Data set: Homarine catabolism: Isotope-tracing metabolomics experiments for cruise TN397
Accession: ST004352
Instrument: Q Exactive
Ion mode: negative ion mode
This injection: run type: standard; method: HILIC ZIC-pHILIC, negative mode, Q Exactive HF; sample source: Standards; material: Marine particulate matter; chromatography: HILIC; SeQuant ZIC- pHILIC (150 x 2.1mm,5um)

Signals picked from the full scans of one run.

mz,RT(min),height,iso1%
126.0300,2.70,6.1e4,-
218.1048,2.70,6.1e4,-
187.0984,2.70,5.7e4,-
103.0291,2.70,5.4e4,-
158.0547,2.70,4.7e4,-
242.1049,2.70,4.6e4,-
137.0541,2.70,4.5e4,-
148.0702,2.70,4.4e4,-
170.0467,2.72,6.4e4,-
179.0934,2.72,5.4e4,-
189.0891,2.72,5.1e4,-
229.0845,2.72,4.9e4,-
115.0059,2.72,4.6e4,-
119.0480,2.72,4.4e4,-
114.9353,2.73,1.4e5,-
473.2840,2.73,6.4e4,-
128.0345,2.73,5.3e4,-
337.9067,2.73,4.5e4,-
137.0461,2.75,1.3e5,-
201.0887,2.75,8.1e4,-
112.0587,2.75,3.9e4,-
121.0398,2.76,3.6e5,-
129.0549,2.76,5.8e4,-
160.0703,2.76,5.4e4,-
116.9335,2.76,5.3e4,-
300.9798,2.76,4.2e4,-
94.0398,2.79,1.0e5,-
112.0142,2.79,4.6e4,-
228.0700,2.81,4.3e4,-
224.0944,2.82,4.2e4,-
135.0385,2.84,5.2e4,-
178.0730,2.84,4.9e4,-
107.0605,2.84,4.3e4,-
119.0435,2.84,4.2e4,-
158.0353,2.84,4.0e4,-
222.9701,2.87,4.6e4,-
61.0267,2.89,8.3e4,-
134.8937,2.89,5.0e4,-
61.0167,2.90,4.7e5,-
96.0193,2.92,4.1e4,-
117.0198,2.93,1.2e5,-
114.9352,2.93,7.8e4,-
114.0551,2.93,5.0e4,-
99.0553,2.93,4.8e4,-
120.0431,2.93,4.1e4,-
123.0667,2.95,1.8e5,-
83.0433,2.95,5.3e4,-
129.0297,2.95,4.5e4,-
144.0560,2.96,2.7e5,-
61.0273,2.96,8.8e4,-
131.0435,2.96,7.1e4,-
108.0324,2.96,5.2e4,-
126.0664,2.96,4.5e4,-
61.0367,2.98,7.0e4,-
239.1131,2.99,4.8e4,-
94.0400,3.01,1.2e5,-
80.9157,3.01,5.9e4,-
149.0542,3.01,5.6e4,-
173.0576,3.01,4.4e4,-
115.0059,3.01,4.4e4,-
187.0734,3.02,6.7e4,-
230.1049,3.02,6.5e4,-
159.0307,3.02,5.5e4,-
223.0739,3.02,4.2e4,-
182.0469,3.02,4.1e4,-
215.1046,3.02,3.9e4,-
293.1766,3.04,6.7e4,-
114.9350,3.05,8.0e4,-
191.0572,3.05,6.2e4,-
227.1384,3.05,6.0e4,-
221.1548,3.05,5.1e4,-
170.0468,3.05,4.6e4,-
179.0935,3.05,3.9e4,-
61.0269,3.07,9.6e4,-
146.9653,3.07,5.2e4,-
164.0653,3.07,4.1e4,-
117.0911,3.07,3.9e4,-
116.0344,3.10,7.2e4,-
61.0358,3.11,1.3e5,-
61.2216,3.11,5.4e4,-
180.0773,3.13,3.9e4,-
199.1701,3.15,7.1e4,-
78.9178,3.15,5.2e4,-
96.9838,3.15,5.2e4,-
248.7664,3.15,5.1e4,-
101.0598,3.16,2.3e5,-
160.0702,3.16,6.8e4,-
99.0553,3.16,5.2e4,-
165.0409,3.16,4.4e4,-
97.0509,3.16,4.0e4,-
93.0195,3.18,8.5e4,-
61.0095,3.18,5.4e4,-
171.1385,3.18,5.4e4,-
112.0506,3.19,2.0e5,-
140.0457,3.19,1.3e5,-
193.0729,3.19,9.5e4,-
178.0729,3.19,8.8e4,-
80.0243,3.19,8.3e4,-
126.0303,3.19,7.3e4,-
123.0303,3.19,6.5e4,-
